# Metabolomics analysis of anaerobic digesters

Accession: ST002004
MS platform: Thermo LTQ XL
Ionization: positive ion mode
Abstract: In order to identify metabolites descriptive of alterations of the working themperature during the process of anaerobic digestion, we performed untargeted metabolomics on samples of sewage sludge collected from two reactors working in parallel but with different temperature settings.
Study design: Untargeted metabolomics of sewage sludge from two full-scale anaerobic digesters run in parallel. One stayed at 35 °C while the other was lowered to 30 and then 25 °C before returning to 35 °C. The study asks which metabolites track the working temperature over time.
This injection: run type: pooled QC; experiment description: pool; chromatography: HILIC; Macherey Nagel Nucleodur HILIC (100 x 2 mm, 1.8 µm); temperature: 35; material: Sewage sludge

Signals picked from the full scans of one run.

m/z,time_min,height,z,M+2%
164.096,9.68,1.2e4,-,-
286.084,9.68,1.1e4,-,-
196.903,9.68,8.9e3,-,-
145.108,9.70,3.1e4,-,-
287.109,9.70,1.5e4,-,-
286.136,9.70,1.4e4,-,-
88.075,9.71,2.5e5,-,-
305.047,9.71,8.9e4,-,-
286.132,9.71,1.8e4,-,-
99.091,9.71,1.7e4,-,-
220.075,9.71,1.4e4,-,-
214.084,9.71,1.3e4,-,-
196.906,9.71,8.9e3,-,-
243.287,9.71,8.7e3,-,-
304.187,9.71,8.5e3,-,-
165.109,9.73,3.0e5,-,-
232.018,9.73,2.8e4,-,-
316.063,9.73,2.7e4,-,-
286.090,9.73,1.8e4,-,-
124.095,9.73,8.8e3,-,-
332.058,9.74,2.3e5,1,-
246.206,9.74,2.3e4,-,-
343.003,9.74,1.5e4,-,-
182.031,9.74,1.0e4,-,-
255.599,9.74,1.0e4,-,-
83.060,9.74,1.0e4,-,-
130.161,9.74,8.8e3,-,-
322.073,9.76,2.9e4,-,-
286.127,9.76,2.8e4,-,-
114.091,9.76,2.2e4,-,-
370.014,9.76,2.1e4,-,-
349.084,9.76,1.6e4,-,-
221.095,9.76,8.5e3,-,-
88.075,9.77,2.7e5,-,-
610.181,9.77,1.5e4,-,-
741.924,9.77,8.9e3,-,-
77.071,9.77,8.4e3,-,-
60.044,9.79,2.8e5,-,-
64.015,9.79,8.0e4,-,-
326.067,9.79,7.4e4,-,-
260.160,9.79,3.6e4,-,-
334.054,9.79,1.9e4,-,-
309.098,9.79,1.3e4,-,-
205.118,9.79,1.2e4,-,-
593.201,9.80,2.1e4,-,-
269.099,9.80,2.0e4,-,-
193.143,9.80,8.9e3,-,-
447.641,9.82,9.7e3,-,-
286.129,9.83,2.9e4,-,-
100.111,9.83,1.0e4,-,-
609.175,9.85,1.0e5,1,-
189.123,9.85,5.9e4,-,-
553.209,9.85,3.6e4,-,-
211.505,9.85,3.4e4,-,-
224.070,9.85,3.0e4,-,-
247.058,9.85,2.1e4,-,-
101.071,9.85,1.5e4,-,-
257.942,9.85,9.1e3,-,-
158.985,9.85,8.6e3,-,-
176.139,9.86,1.9e5,-,-
263.178,9.86,8.9e4,-,-
281.189,9.86,3.1e4,-,-
197.059,9.86,1.9e4,-,-
222.152,9.86,1.6e4,-,-
196.905,9.86,1.4e4,-,-
449.217,9.87,2.2e5,1,10
571.219,9.87,1.6e4,-,-
401.035,9.87,1.2e4,-,-
268.081,9.87,1.0e4,-,-
194.743,9.87,9.7e3,-,-
286.091,9.89,1.6e4,-,-
222.112,9.89,1.5e4,-,-
164.120,9.90,1.8e4,-,-
146.099,9.90,1.6e4,-,-
286.137,9.90,1.3e4,-,-
331.171,9.90,9.9e3,-,-
438.958,9.90,9.6e3,-,-
268.096,9.92,7.5e4,-,-
304.063,9.92,5.1e4,-,-
269.101,9.92,2.5e4,-,-
166.114,9.92,2.1e4,-,-
306.075,9.92,1.9e4,-,-
370.295,9.93,1.4e4,-,-
199.180,9.93,1.4e4,-,-
303.028,9.95,2.1e4,-,-
286.044,9.95,1.5e4,-,-
303.105,9.96,2.1e4,-,-
348.125,9.96,1.2e4,-,-
622.155,9.98,3.0e5,1,18
288.117,9.98,4.7e4,-,-
307.059,9.98,2.9e4,-,-
279.159,9.98,2.1e4,-,-
269.106,9.98,1.9e4,-,-
614.142,9.98,1.8e4,-,-
572.159,9.98,1.4e4,-,-
130.059,9.98,1.3e4,-,-
321.090,9.99,2.0e4,-,-
305.056,9.99,2.0e4,-,-
270.094,9.99,1.8e4,-,-
643.085,9.99,1.8e4,-,-
